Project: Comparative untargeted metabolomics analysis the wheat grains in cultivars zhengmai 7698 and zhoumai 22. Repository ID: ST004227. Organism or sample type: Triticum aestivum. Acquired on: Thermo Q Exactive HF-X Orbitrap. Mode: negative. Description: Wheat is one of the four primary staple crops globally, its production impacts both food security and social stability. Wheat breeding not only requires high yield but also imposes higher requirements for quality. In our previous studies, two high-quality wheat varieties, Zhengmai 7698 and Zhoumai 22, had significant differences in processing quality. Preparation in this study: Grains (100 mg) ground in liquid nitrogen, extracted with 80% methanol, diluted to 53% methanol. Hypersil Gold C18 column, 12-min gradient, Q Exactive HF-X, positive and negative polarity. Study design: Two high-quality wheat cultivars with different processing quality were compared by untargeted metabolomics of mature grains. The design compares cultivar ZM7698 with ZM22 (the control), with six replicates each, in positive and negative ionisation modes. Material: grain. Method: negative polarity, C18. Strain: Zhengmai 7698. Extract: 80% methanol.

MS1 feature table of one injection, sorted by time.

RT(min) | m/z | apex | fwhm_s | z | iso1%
4.69 | 142.0500 | 3.1e6 | 8 | 1 | 7
4.69 | 241.0352 | 2.9e6 | 5 | 1 | 10
4.69 | 631.1650 | 1.9e6 | 5 | 1 | 28
4.69 | 257.0779 | 1.8e6 | 5 | 1 | 11
4.69 | 263.0173 | 1.6e6 | 5 | - | -
4.69 | 153.0548 | 1.5e6 | 6 | - | -
4.69 | 353.1089 | 1.1e6 | 6 | - | -
4.70 | 144.0656 | 6.3e6 | 8 | 1 | 6
4.70 | 137.0234 | 3.9e6 | 19 | - | -
4.70 | 157.0109 | 1.8e6 | 18 | - | -
4.71 | 147.0653 | 3.7e6 | 8 | 1 | 6
4.72 | 153.0185 | 1.8e6 | 32 | 1 | 10
4.73 | 350.0880 | 6.4e6 | 5 | 1 | 16
4.73 | 309.1194 | 2.7e6 | 7 | 1 | 16
4.73 | 306.0982 | 1.6e6 | 5 | 1 | 27
4.73 | 418.0756 | 1.2e6 | 4 | - | -
4.74 | 204.0872 | 2.9e6 | 6 | 1 | 11
4.75 | 855.2384 | 1.3e6 | 6 | - | -
4.75 | 976.2935 | 1.2e6 | 3 | 1 | 38
4.76 | 283.0682 | 8.1e6 | 5 | 1 | 11
4.76 | 265.0928 | 5.9e6 | 10 | 1 | 12
4.76 | 715.2294 | 4.1e6 | 5 | 1 | 29
4.76 | 625.4875 | 3.4e6 | 6 | - | -
4.76 | 116.9272 | 2.6e6 | 2 | - | -
4.76 | 833.2575 | 2.4e6 | 6 | 1 | 36
4.76 | 151.0250 | 2.3e6 | 5 | - | -
4.76 | 624.8990 | 1.9e6 | 6 | 1 | 36
4.76 | 723.1669 | 1.9e6 | 3 | 1 | 34
4.76 | 729.1635 | 1.4e6 | 6 | 1 | 31
4.76 | 624.9311 | 1.4e6 | 6 | - | -
4.76 | 909.2728 | 1.1e6 | 3 | - | -
4.77 | 331.0669 | 8.0e6 | 5 | 1 | 14
4.77 | 1273.3844 | 7.9e6 | 4 | 1 | 53
4.77 | 709.1521 | 6.9e6 | 5 | 1 | 24
4.77 | 267.0733 | 5.8e6 | 5 | 1 | 12
4.77 | 683.1571 | 5.2e6 | 6 | 1 | 27
4.77 | 679.1175 | 3.4e6 | 5 | 1 | 33
4.77 | 755.1576 | 3.3e6 | 5 | 1 | 36
4.77 | 724.1163 | 2.7e6 | 5 | 1 | 43
4.77 | 891.2991 | 2.7e6 | 4 | 1 | 44
4.77 | 715.1674 | 2.3e6 | 7 | - | -
4.77 | 688.1943 | 2.2e6 | 5 | 1 | 31
4.77 | 829.1617 | 2.1e6 | 6 | 1 | 32
4.77 | 777.1395 | 2.0e6 | 6 | - | -
4.77 | 156.2991 | 1.6e6 | 4 | - | -
4.77 | 807.1810 | 1.2e6 | 5 | 1 | 30
4.77 | 425.1300 | 1.2e6 | 5 | - | -
4.77 | 156.3033 | 1.1e6 | 5 | - | -
4.77 | 467.1404 | 1.1e6 | 5 | - | -
4.77 | 333.0805 | 1.1e6 | 9 | - | -
4.77 | 893.2767 | 1.1e6 | 3 | - | -
4.78 | 128.0342 | 1.9e6 | 29 | - | -
4.78 | 741.2458 | 1.5e6 | 5 | 1 | 41
4.78 | 493.1202 | 1.5e6 | 4 | - | -
4.78 | 869.2579 | 1.3e6 | 4 | 1 | 36
4.78 | 139.0026 | 1.1e6 | 9 | - | -
4.78 | 221.4577 | 1.1e6 | 6 | - | -
4.78 | 799.2516 | 1.0e6 | 5 | - | -
4.79 | 131.0338 | 2.8e6 | 9 | - | -
4.79 | 817.2624 | 1.6e6 | 6 | 1 | 31
4.79 | 383.1192 | 1.5e6 | 5 | - | -
4.80 | 509.1509 | 6.6e6 | 7 | 1 | 25
4.80 | 1281.4139 | 3.7e6 | 3 | 1 | 60
4.80 | 531.1334 | 3.2e6 | 6 | 1 | 22
4.80 | 128.9585 | 2.4e6 | 178 | - | -
4.80 | 499.1224 | 2.3e6 | 6 | 1 | 24
4.80 | 1303.3951 | 1.8e6 | 4 | 1 | 38
4.80 | 417.1401 | 1.8e6 | 5 | 1 | 17
4.80 | 223.0644 | 1.5e6 | 7 | - | -
4.80 | 577.1383 | 1.2e6 | 7 | - | -
4.80 | 427.1458 | 1.0e6 | 8 | - | -
4.81 | 691.1860 | 6.2e6 | 4 | 1 | 29
4.81 | 459.1720 | 2.8e6 | 8 | 1 | 23
4.81 | 413.1664 | 2.4e6 | 9 | 1 | 23
4.81 | 791.1852 | 2.1e6 | 5 | 1 | 35
4.81 | 677.1904 | 1.9e6 | 4 | 1 | 31
4.81 | 232.0822 | 1.5e6 | 6 | - | -
4.81 | 713.1684 | 1.4e6 | 4 | 1 | 20
4.82 | 345.0937 | 6.1e6 | 5 | 1 | 16
4.82 | 493.1562 | 4.2e6 | 5 | 1 | 23
4.82 | 115.0388 | 2.4e6 | 9 | - | -
4.82 | 359.1096 | 1.7e6 | 5 | 1 | 20
4.83 | 173.0447 | 3.3e6 | 8 | - | -
4.83 | 449.1419 | 1.4e6 | 5 | - | -
4.83 | 385.1163 | 1.3e6 | 5 | - | -
4.84 | 137.0234 | 4.3e6 | 13 | - | -
4.84 | 141.0183 | 1.4e6 | 14 | - | -
4.84 | 299.0773 | 1.1e6 | 6 | - | -
4.85 | 173.0811 | 2.2e6 | 6 | - | -
4.86 | 485.1875 | 3.5e6 | 5 | 1 | 26
4.86 | 439.1822 | 2.9e6 | 5 | 1 | 20
4.86 | 397.1352 | 2.4e6 | 5 | 1 | 16
4.87 | 440.0812 | 3.5e6 | 5 | 1 | 17
4.87 | 296.0998 | 1.1e6 | 4 | - | -
4.87 | 249.0614 | 1.1e6 | 7 | - | -
4.88 | 317.0700 | 2.9e6 | 6 | 1 | 15
4.88 | 316.1037 | 1.2e6 | 6 | - | -
4.89 | 323.1348 | 3.0e6 | 6 | 1 | 15
4.90 | 144.9908 | 2.6e6 | 43 | - | -
4.90 | 355.0763 | 1.7e6 | 7 | 1 | 13
4.90 | 331.1148 | 1.2e6 | 7 | - | -
4.91 | 175.0605 | 7.7e6 | 8 | 1 | 8
4.91 | 277.0597 | 3.5e6 | 5 | 1 | 13
4.91 | 341.0911 | 3.4e6 | 5 | 1 | 12
4.91 | 225.0403 | 2.8e6 | 5 | 1 | 9
4.92 | 363.0912 | 5.5e6 | 5 | 1 | 14
4.92 | 242.9434 | 2.5e6 | 25 | - | -
4.92 | 123.0076 | 1.7e6 | 43 | - | -
4.92 | 222.0769 | 1.3e6 | 5 | - | -
4.93 | 310.9311 | 1.0e6 | 23 | - | -
4.94 | 335.1351 | 2.0e6 | 6 | 1 | 15
4.95 | 117.0546 | 3.2e6 | 7 | - | -
4.95 | 337.1144 | 1.0e6 | 8 | - | -
4.97 | 282.9896 | 3.4e6 | 5 | 1 | 10
4.97 | 225.0878 | 1.7e6 | 5 | - | -
4.97 | 141.0184 | 1.2e6 | 36 | - | -
4.98 | 309.1195 | 7.5e6 | 11 | 1 | 11
4.98 | 367.1247 | 6.5e6 | 5 | 1 | 15
4.98 | 212.0561 | 2.2e6 | 14 | - | -
4.98 | 331.1036 | 1.6e6 | 6 | - | -
4.98 | 535.1694 | 1.4e6 | 8 | - | -
4.98 | 352.0888 | 1.3e6 | 5 | - | -
4.98 | 139.0027 | 1.1e6 | 6 | - | -
4.99 | 411.1511 | 1.4e6 | 7 | - | -
4.99 | 377.1079 | 1.2e6 | 11 | - | -
5.00 | 491.1411 | 3.4e6 | 5 | 1 | 21
5.00 | 577.1778 | 2.2e6 | 10 | 1 | 26
5.00 | 198.0767 | 1.5e6 | 7 | - | -
5.00 | 395.0653 | 1.2e6 | 5 | - | -
5.00 | 351.1306 | 1.1e6 | 10 | - | -
5.01 | 769.2418 | 7.1e6 | 6 | 1 | 34
5.01 | 315.0725 | 6.1e6 | 5 | 1 | 14
5.01 | 161.0447 | 3.9e6 | 85 | - | -
5.01 | 294.0299 | 2.8e6 | 9 | - | -
5.01 | 300.0467 | 1.4e6 | 7 | - | -
5.01 | 147.0442 | 1.3e6 | 7 | - | -
5.02 | 329.0881 | 3.2e6 | 5 | 1 | 19
5.02 | 521.1516 | 2.4e6 | 10 | 1 | 26
5.03 | 300.1103 | 5.5e6 | 5 | 1 | 13
5.03 | 343.1160 | 5.1e6 | 5 | 1 | 15
5.03 | 441.1617 | 2.1e6 | 13 | - | -
5.03 | 494.1412 | 2.0e6 | 4 | 1 | 22
5.03 | 389.1218 | 1.5e6 | 5 | - | -
5.03 | 170.0451 | 1.5e6 | 19 | - | -
5.03 | 365.0981 | 1.5e6 | 5 | - | -
5.03 | 322.0925 | 1.2e6 | 5 | - | -
5.03 | 419.1682 | 1.1e6 | 5 | - | -
5.03 | 397.0755 | 1.0e6 | 5 | - | -
5.04 | 385.0826 | 3.2e6 | 4 | 1 | 18
5.04 | 386.1092 | 1.1e6 | 6 | - | -
5.04 | 479.1774 | 1.0e6 | 6 | - | -
5.05 | 196.0610 | 4.0e6 | 8 | - | -
5.05 | 382.1006 | 3.8e6 | 4 | 1 | 18
5.05 | 448.1439 | 3.5e6 | 5 | 1 | 20
5.05 | 357.0895 | 1.9e6 | 5 | - | -
5.06 | 629.1706 | 3.2e6 | 6 | 1 | 28
5.07 | 146.0813 | 5.6e6 | 8 | - | -
5.07 | 240.0852 | 1.5e6 | 8 | - | -
5.07 | 302.0560 | 1.3e6 | 7 | - | -
5.07 | 308.0727 | 1.2e6 | 6 | - | -
5.08 | 523.2930 | 4.4e6 | 5 | 1 | 29
5.08 | 666.1899 | 3.2e6 | 8 | 1 | 28
5.08 | 354.0783 | 2.3e6 | 8 | - | -
5.08 | 675.1763 | 2.2e6 | 9 | 1 | 32
5.08 | 472.1454 | 2.2e6 | 4 | - | -
5.08 | 335.0774 | 1.6e6 | 13 | - | -
5.08 | 715.2315 | 1.5e6 | 5 | 1 | 35
5.08 | 276.0621 | 1.5e6 | 8 | - | -
5.08 | 459.1966 | 1.3e6 | 5 | - | -
5.08 | 221.0038 | 1.2e6 | 9 | - | -
5.08 | 109.0284 | 1.1e6 | 11 | - | -
5.08 | 398.1094 | 1.0e6 | 5 | - | -
5.09 | 153.0186 | 4.9e6 | 11 | - | -
5.09 | 249.1244 | 1.6e6 | 5 | - | -
5.09 | 299.0806 | 1.5e6 | 10 | - | -
5.09 | 403.1250 | 1.4e6 | 7 | - | -
5.09 | 139.0027 | 1.2e6 | 10 | - | -
5.10 | 366.1056 | 5.7e6 | 5 | 1 | 15
5.10 | 184.0609 | 3.7e6 | 8 | - | -
5.10 | 252.0127 | 3.3e6 | 5 | 2 | 16
5.10 | 347.0963 | 2.8e6 | 8 | - | -
5.10 | 343.1036 | 1.5e6 | 5 | - | -
5.10 | 236.0564 | 1.1e6 | 6 | - | -
5.11 | 353.0991 | 4.3e6 | 5 | 1 | 16
5.11 | 449.1285 | 2.0e6 | 6 | - | -
5.11 | 779.1879 | 1.4e6 | 4 | 1 | 34
5.11 | 681.2263 | 1.3e6 | 6 | - | -
5.12 | 651.2157 | 3.6e6 | 6 | 1 | 30
5.12 | 206.0456 | 3.4e6 | 6 | - | -
5.12 | 197.0451 | 3.0e6 | 11 | - | -
5.12 | 637.1996 | 2.3e6 | 7 | 1 | 30
5.12 | 493.0640 | 1.9e6 | 5 | - | -
5.12 | 144.0445 | 1.8e6 | 7 | - | -
5.12 | 146.0238 | 1.6e6 | 7 | - | -
5.13 | 381.2146 | 6.7e6 | 5 | 1 | 18
5.13 | 211.0609 | 6.3e6 | 7 | 1 | 10
5.13 | 233.1029 | 3.3e6 | 13 | - | -
5.13 | 355.1042 | 2.5e6 | 11 | 1 | 16
5.13 | 189.0763 | 2.2e6 | 23 | - | -
5.13 | 157.0498 | 1.9e6 | 10 | - | -
5.13 | 379.1613 | 1.5e6 | 13 | - | -
5.14 | 379.1251 | 5.5e6 | 9 | 1 | 16
5.14 | 291.1465 | 4.6e6 | 5 | 1 | 16
5.14 | 621.2040 | 3.7e6 | 10 | 1 | 28
5.14 | 248.9605 | 3.0e6 | 23 | - | -
5.14 | 258.0984 | 1.2e6 | 9 | - | -
5.15 | 311.0809 | 5.2e6 | 7 | 1 | 11
5.15 | 187.0606 | 1.8e6 | 19 | - | -
5.15 | 232.0825 | 1.6e6 | 6 | - | -
5.15 | 316.9480 | 1.5e6 | 22 | - | -
5.15 | 716.3234 | 1.3e6 | 7 | - | -
5.15 | 194.0454 | 1.2e6 | 11 | - | -
5.15 | 389.1457 | 1.1e6 | 5 | - | -
5.15 | 621.1657 | 1.1e6 | 5 | - | -
5.16 | 241.0717 | 8.3e6 | 5 | 1 | 11
5.16 | 488.1410 | 5.0e6 | 5 | 1 | 21
5.16 | 507.1721 | 3.6e6 | 6 | 1 | 23
5.16 | 307.1302 | 2.2e6 | 7 | - | -
5.16 | 289.1197 | 2.2e6 | 8 | - | -
5.16 | 323.0984 | 2.0e6 | 7 | - | -
5.16 | 373.1017 | 1.4e6 | 5 | - | -
5.16 | 221.9465 | 1.3e6 | 24 | - | -
5.16 | 543.1503 | 1.3e6 | 5 | - | -
5.16 | 369.1314 | 1.2e6 | 10 | - | -
5.16 | 119.0491 | 1.2e6 | 19 | - | -
5.16 | 487.1466 | 1.1e6 | 13 | - | -
5.16 | 392.0661 | 1.1e6 | 5 | - | -
5.16 | 640.1118 | 1.1e6 | 4 | - | -
5.17 | 572.1238 | 6.1e6 | 4 | 1 | 21
5.17 | 116.9274 | 3.9e6 | 123 | - | -
5.17 | 801.2471 | 3.1e6 | 7 | 1 | 38
5.17 | 134.0237 | 2.7e6 | 5 | - | -
5.17 | 225.0385 | 1.6e6 | 13 | - | -
5.17 | 321.1562 | 1.4e6 | 10 | - | -
5.17 | 352.1043 | 1.2e6 | 8 | - | -
5.18 | 517.1565 | 7.0e6 | 7 | 1 | 23
5.18 | 474.1192 | 3.3e6 | 5 | 1 | 17
5.18 | 227.1399 | 2.9e6 | 8 | - | -
5.18 | 381.1770 | 1.8e6 | 11 | - | -
5.18 | 134.0462 | 1.8e6 | 5 | - | -
5.18 | 149.0235 | 1.4e6 | 16 | - | -
5.19 | 423.0915 | 2.2e6 | 8 | - | -
5.19 | 247.1187 | 1.8e6 | 8 | - | -
5.19 | 185.0452 | 1.6e6 | 7 | - | -
5.19 | 187.1082 | 1.5e6 | 8 | - | -
5.19 | 371.1347 | 1.3e6 | 11 | - | -
5.19 | 226.9868 | 1.2e6 | 7 | - | -
5.19 | 259.1300 | 1.1e6 | 7 | - | -
5.19 | 159.0654 | 1.1e6 | 13 | - | -
5.19 | 413.2046 | 1.1e6 | 5 | - | -
5.19 | 463.1280 | 1.0e6 | 5 | - | -
5.20 | 210.0404 | 5.5e6 | 5 | - | -
5.20 | 360.0933 | 4.9e6 | 5 | 1 | 18
5.20 | 475.1458 | 2.5e6 | 9 | - | -
5.20 | 457.1715 | 1.4e6 | 5 | - | -
5.20 | 382.0749 | 1.1e6 | 4 | - | -
5.21 | 472.1032 | 2.6e6 | 5 | 1 | 47
5.21 | 725.1937 | 2.3e6 | 8 | 1 | 35
5.21 | 429.1045 | 1.9e6 | 8 | - | -
5.22 | 351.1198 | 6.6e6 | 9 | 1 | 17
5.22 | 409.1355 | 4.1e6 | 5 | - | -
5.22 | 409.0762 | 3.1e6 | 9 | - | -
5.22 | 293.1243 | 2.9e6 | 8 | - | -
5.22 | 518.1522 | 2.6e6 | 4 | - | -
5.22 | 275.1513 | 2.2e6 | 5 | - | -
5.22 | 196.0246 | 2.0e6 | 5 | - | -
5.22 | 557.2089 | 1.7e6 | 11 | - | -
5.22 | 392.1497 | 1.4e6 | 5 | - | -
5.22 | 549.2553 | 1.2e6 | 5 | - | -
5.22 | 459.1879 | 1.1e6 | 5 | - | -
5.22 | 147.0653 | 1.1e6 | 7 | - | -
5.22 | 267.0724 | 1.1e6 | 7 | - | -
5.22 | 217.0131 | 1.0e6 | 14 | - | -
5.22 | 595.2615 | 1.0e6 | 5 | - | -
5.23 | 261.0413 | 6.2e6 | 6 | - | -
5.23 | 217.1078 | 6.2e6 | 14 | - | -
5.23 | 305.1613 | 4.8e6 | 10 | 1 | 15
5.23 | 367.1034 | 4.4e6 | 5 | - | -
5.23 | 335.1725 | 3.6e6 | 5 | - | -
5.23 | 485.0917 | 3.0e6 | 5 | - | -
5.23 | 547.1670 | 2.0e6 | 9 | - | -
5.23 | 381.0806 | 2.0e6 | 7 | - | -
5.23 | 507.0734 | 1.8e6 | 9 | - | -
5.23 | 297.0979 | 1.8e6 | 8 | - | -
5.23 | 565.1284 | 1.7e6 | 5 | - | -
5.23 | 431.1199 | 1.4e6 | 8 | - | -
5.23 | 183.0295 | 1.3e6 | 11 | - | -
5.23 | 487.1134 | 1.2e6 | 4 | - | -
5.23 | 327.1081 | 1.2e6 | 7 | - | -
5.24 | 443.1925 | 8.2e6 | 5 | 1 | 26
5.24 | 655.2271 | 6.0e6 | 4 | 1 | 37
5.24 | 534.1467 | 5.9e6 | 4 | 1 | 28
5.24 | 407.1724 | 5.7e6 | 4 | 1 | 27
5.24 | 333.0406 | 4.4e6 | 7 | - | -
5.24 | 469.0964 | 3.7e6 | 5 | - | -
5.24 | 451.1370 | 3.6e6 | 4 | 1 | 28
5.24 | 293.0523 | 3.5e6 | 8 | - | -
5.24 | 199.0607 | 2.9e6 | 5 | - | -
5.24 | 491.1243 | 2.5e6 | 4 | - | -
5.24 | 665.1579 | 2.4e6 | 4 | - | -
5.24 | 249.0880 | 2.3e6 | 5 | - | -
5.24 | 287.0352 | 1.8e6 | 7 | - | -
5.24 | 159.0919 | 1.8e6 | 4 | - | -
5.24 | 261.1344 | 1.6e6 | 21 | - | -
5.24 | 227.1034 | 1.4e6 | 6 | - | -
5.24 | 255.0869 | 1.4e6 | 7 | - | -
5.24 | 881.2999 | 1.4e6 | 4 | - | -
5.24 | 249.0616 | 1.3e6 | 5 | - | -
5.24 | 199.0020 | 1.3e6 | 40 | - | -
5.24 | 626.1734 | 1.3e6 | 5 | - | -
5.24 | 373.1146 | 1.3e6 | 20 | - | -
5.24 | 597.2198 | 1.3e6 | 7 | - | -
5.24 | 349.1879 | 1.2e6 | 7 | - | -
5.24 | 711.2619 | 1.2e6 | 5 | - | -
5.24 | 357.1198 | 1.2e6 | 8 | - | -
5.24 | 157.0762 | 1.2e6 | 5 | - | -
5.24 | 186.0554 | 1.1e6 | 4 | - | -
5.24 | 525.1232 | 1.1e6 | 6 | - | -
5.24 | 229.1554 | 1.0e6 | 9 | - | -
5.24 | 152.0344 | 1.0e6 | 6 | - | -
5.25 | 579.1359 | 8.5e6 | 5 | 1 | 30
5.25 | 171.0113 | 6.9e6 | 5 | - | -
5.25 | 503.1411 | 4.0e6 | 5 | - | -
5.25 | 130.0651 | 2.8e6 | 6 | - | -
5.25 | 679.2100 | 2.1e6 | 6 | - | -
5.25 | 695.2679 | 2.1e6 | 4 | 1 | 35
5.25 | 204.0795 | 1.7e6 | 5 | - | -
5.25 | 263.0386 | 1.7e6 | 6 | - | -
5.25 | 120.9896 | 1.6e6 | 46 | - | -
5.25 | 723.2120 | 1.6e6 | 4 | - | -
5.25 | 551.1775 | 1.5e6 | 11 | - | -
5.25 | 235.0037 | 1.3e6 | 24 | - | -
5.25 | 317.0625 | 1.2e6 | 6 | - | -
5.25 | 137.0597 | 1.0e6 | 6 | - | -
5.26 | 485.1877 | 8.3e6 | 5 | 1 | 22
5.26 | 549.2067 | 5.1e6 | 5 | 1 | 29
5.26 | 447.1872 | 4.8e6 | 6 | 1 | 22
5.26 | 175.0605 | 4.7e6 | 5 | - | -
5.26 | 423.1513 | 4.3e6 | 6 | 1 | 23
5.26 | 181.0500 | 4.1e6 | 8 | - | -
5.26 | 445.1353 | 4.1e6 | 5 | 1 | 21
5.26 | 519.1732 | 2.4e6 | 6 | - | -
5.26 | 559.1672 | 2.1e6 | 6 | - | -
5.26 | 158.9865 | 1.6e6 | 41 | - | -
5.26 | 224.0539 | 1.5e6 | 5 | - | -
5.26 | 265.0359 | 1.4e6 | 5 | - | -
5.26 | 513.1819 | 1.3e6 | 5 | - | -
5.26 | 527.1544 | 1.3e6 | 4 | - | -
5.26 | 453.1616 | 1.1e6 | 9 | - | -
5.26 | 381.0948 | 1.1e6 | 4 | - | -
5.27 | 116.0705 | 3.3e6 | 6 | - | -
5.27 | 144.0657 | 2.8e6 | 5 | - | -
5.27 | 243.0509 | 2.5e6 | 5 | - | -
5.27 | 407.0450 | 2.0e6 | 9 | - | -
5.27 | 451.2563 | 1.9e6 | 5 | - | -
5.27 | 251.0925 | 1.7e6 | 5 | - | -
5.27 | 345.1177 | 1.4e6 | 5 | - | -
5.27 | 134.0363 | 1.4e6 | 7 | - | -
5.27 | 315.1451 | 1.3e6 | 5 | - | -
5.27 | 465.1436 | 1.2e6 | 13 | - | -
5.27 | 162.0314 | 1.1e6 | 7 | - | -
5.27 | 800.3150 | 1.1e6 | 4 | - | -
5.27 | 451.2192 | 1.1e6 | 14 | - | -
5.27 | 473.1304 | 1.1e6 | 5 | - | -
5.28 | 449.1455 | 2.4e6 | 7 | 1 | 27
5.28 | 219.1235 | 2.4e6 | 8 | - | -
5.28 | 249.0405 | 2.2e6 | 6 | - | -
5.28 | 222.9831 | 1.4e6 | 21 | - | -
5.28 | 190.0498 | 1.3e6 | 7 | - | -
5.28 | 405.1017 | 1.2e6 | 5 | - | -
5.28 | 327.0520 | 1.2e6 | 5 | - | -
5.29 | 305.0702 | 6.2e6 | 5 | 1 | 18
5.29 | 489.1617 | 5.0e6 | 6 | 1 | 21
5.29 | 293.1005 | 3.5e6 | 5 | - | -
5.29 | 452.2196 | 2.6e6 | 5 | - | -
5.29 | 555.1731 | 2.5e6 | 5 | - | -
5.29 | 301.1293 | 1.9e6 | 7 | - | -
5.29 | 167.0315 | 1.4e6 | 4 | - | -
5.29 | 755.1816 | 1.4e6 | 5 | - | -
5.29 | 585.1818 | 1.3e6 | 5 | - | -
5.29 | 514.1831 | 1.1e6 | 8 | - | -
5.29 | 163.0010 | 1.1e6 | 10 | - | -
5.29 | 602.1506 | 1.0e6 | 4 | - | -
5.30 | 289.1658 | 2.2e6 | 11 | - | -
5.30 | 400.1249 | 2.0e6 | 5 | - | -
5.30 | 525.1615 | 2.0e6 | 5 | - | -
5.30 | 789.2125 | 1.7e6 | 5 | - | -
5.30 | 166.9953 | 1.6e6 | 17 | - | -
5.30 | 333.1568 | 1.6e6 | 7 | - | -
5.30 | 171.0655 | 1.6e6 | 8 | - | -
5.30 | 743.1829 | 1.1e6 | 3 | - | -
5.31 | 265.0718 | 3.8e6 | 9 | - | -
5.31 | 303.1456 | 3.7e6 | 9 | 1 | 16
5.31 | 325.0950 | 2.9e6 | 9 | - | -
5.31 | 182.0452 | 2.7e6 | 5 | - | -
5.31 | 591.2658 | 1.2e6 | 5 | - | -
5.32 | 162.9816 | 2.7e6 | 17 | - | -
5.32 | 250.0332 | 2.4e6 | 5 | - | -
5.32 | 495.1181 | 2.3e6 | 7 | - | -
5.32 | 123.0314 | 2.2e6 | 5 | - | -
